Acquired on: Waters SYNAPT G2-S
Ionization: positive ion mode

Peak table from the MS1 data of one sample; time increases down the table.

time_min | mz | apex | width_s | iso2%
0.30 | 220.9253 | 1.6e2 | 16 | -
0.51 | 194.1173 | 6.7e2 | 28 | -
0.51 | 197.9071 | 4.9e2 | 16 | -
0.51 | 301.0750 | 4.3e2 | 23 | -
0.57 | 210.9333 | 1.3e3 | 12 | -
0.63 | 154.9675 | 3.7e3 | 21 | -
0.63 | 129.1020 | 1.5e3 | 20 | -
0.63 | 147.1124 | 1.5e3 | 17 | -
0.71 | 116.0704 | 2.2e3 | 17 | -
0.71 | 158.0920 | 1.6e3 | 20 | -
0.77 | 381.0772 | 2.2e3 | 21 | -
0.85 | 122.0262 | 5.8e2 | 25 | -
0.91 | 378.9368 | 3.1e3 | 12 | -
0.91 | 241.1538 | 2.2e3 | 12 | -
0.91 | 153.0652 | 1.9e3 | 13 | -
0.91 | 356.9556 | 1.8e3 | 12 | -
0.91 | 158.1295 | 5.7e2 | 20 | -
0.91 | 131.9288 | 5.3e2 | 44 | -
0.99 | 258.9792 | 4.1e3 | 15 | -
0.99 | 382.0168 | 3.6e3 | 20 | -
0.99 | 451.0048 | 3.2e3 | 20 | -
0.99 | 305.9657 | 1.7e3 | 20 | -
0.99 | 215.9708 | 1.7e3 | 48 | -
0.99 | 193.9295 | 1.6e3 | 52 | -
0.99 | 472.9853 | 1.5e3 | 15 | -
0.99 | 397.0325 | 1.5e3 | 20 | -
0.99 | 327.9469 | 1.3e3 | 12 | -
0.99 | 321.9126 | 1.1e3 | 12 | -
0.99 | 226.9623 | 1.1e3 | 25 | -
0.99 | 146.0264 | 9.9e2 | 20 | -
0.99 | 252.9691 | 8.7e2 | 15 | -
0.99 | 147.0027 | 6.7e2 | 20 | -
0.99 | 161.9799 | 4.2e2 | 17 | -
0.99 | 187.1259 | 3.8e2 | 53 | -
1.05 | 438.9762 | 4.3e3 | 12 | -
1.05 | 179.9992 | 4.2e3 | 12 | -
1.05 | 291.9858 | 3.8e3 | 17 | -
1.05 | 347.9755 | 3.7e3 | 17 | -
1.05 | 173.9608 | 3.4e3 | 25 | -
1.05 | 404.9947 | 3.1e3 | 12 | -
1.05 | 444.9867 | 3.1e3 | 17 | -
1.05 | 440.9787 | 3.0e3 | 12 | -
1.05 | 299.9309 | 2.9e3 | 20 | -
1.05 | 469.1029 | 2.8e3 | 17 | -
1.05 | 481.9331 | 2.8e3 | 17 | -
1.05 | 223.9369 | 2.7e3 | 20 | -
1.05 | 145.9655 | 2.5e3 | 25 | -
1.05 | 242.9813 | 2.3e3 | 25 | -
1.05 | 335.9756 | 2.3e3 | 17 | -
1.05 | 263.9548 | 2.2e3 | 17 | -
1.05 | 199.9600 | 2.1e3 | 20 | -
1.05 | 328.9555 | 2.1e3 | 20 | -
1.05 | 429.0150 | 2.0e3 | 12 | -
1.05 | 101.9761 | 1.8e3 | 25 | -
1.05 | 155.9500 | 1.8e3 | 20 | -
1.05 | 189.0048 | 1.8e3 | 17 | -
1.05 | 128.9857 | 1.6e3 | 12 | -
1.05 | 329.9660 | 1.6e3 | 12 | -
1.05 | 325.9681 | 1.6e3 | 12 | -
1.05 | 110.9756 | 1.4e3 | 28 | -
1.05 | 411.0418 | 1.1e3 | 20 | -
1.05 | 398.8462 | 1.1e3 | 12 | -
1.05 | 174.0173 | 1.1e3 | 15 | -
1.05 | 245.9444 | 1.1e3 | 15 | -
1.05 | 250.0606 | 1.1e3 | 17 | -
1.05 | 307.0817 | 1.1e3 | 15 | -
1.05 | 220.1156 | 9.5e2 | 20 | -
1.05 | 158.9949 | 8.7e2 | 15 | -
1.05 | 176.9761 | 8.3e2 | 20 | -
1.05 | 307.0411 | 8.2e2 | 20 | -
1.05 | 100.9907 | 7.7e2 | 12 | -
1.05 | 213.1221 | 7.2e2 | 17 | -
1.05 | 140.9858 | 7.2e2 | 15 | -
1.05 | 261.9872 | 7.2e2 | 12 | -
1.05 | 384.8918 | 7.0e2 | 12 | -
1.05 | 119.0169 | 6.1e2 | 15 | -
1.05 | 227.9334 | 5.8e2 | 24 | -
1.05 | 177.9569 | 5.5e2 | 53 | -
1.05 | 391.0258 | 4.9e2 | 24 | -
1.05 | 291.0013 | 3.9e2 | 24 | -
1.05 | 224.9451 | 3.9e2 | 20 | -
1.05 | 156.9556 | 3.8e2 | 20 | -
1.11 | 147.0437 | 3.8e3 | 15 | -
1.11 | 182.0803 | 3.8e3 | 15 | -
1.11 | 230.9804 | 2.3e3 | 15 | -
1.11 | 248.1485 | 1.7e3 | 24 | -
1.11 | 129.9709 | 1.4e3 | 24 | -
1.11 | 402.9022 | 1.3e3 | 20 | -
1.11 | 313.0622 | 1.1e3 | 15 | -
1.11 | 446.8908 | 1.1e3 | 15 | -
1.11 | 124.9910 | 1.1e3 | 32 | -
1.11 | 186.9907 | 1.0e3 | 15 | -
1.11 | 219.9666 | 8.4e2 | 20 | -
1.11 | 337.9920 | 6.6e2 | 17 | -
1.11 | 341.9306 | 6.3e2 | 28 | -
1.11 | 186.0213 | 6.2e2 | 12 | -
1.11 | 317.0163 | 5.9e2 | 12 | -
1.11 | 259.9612 | 5.3e2 | 15 | -
1.11 | 500.8780 | 5.3e2 | 15 | -
1.11 | 155.9743 | 4.0e2 | 48 | -
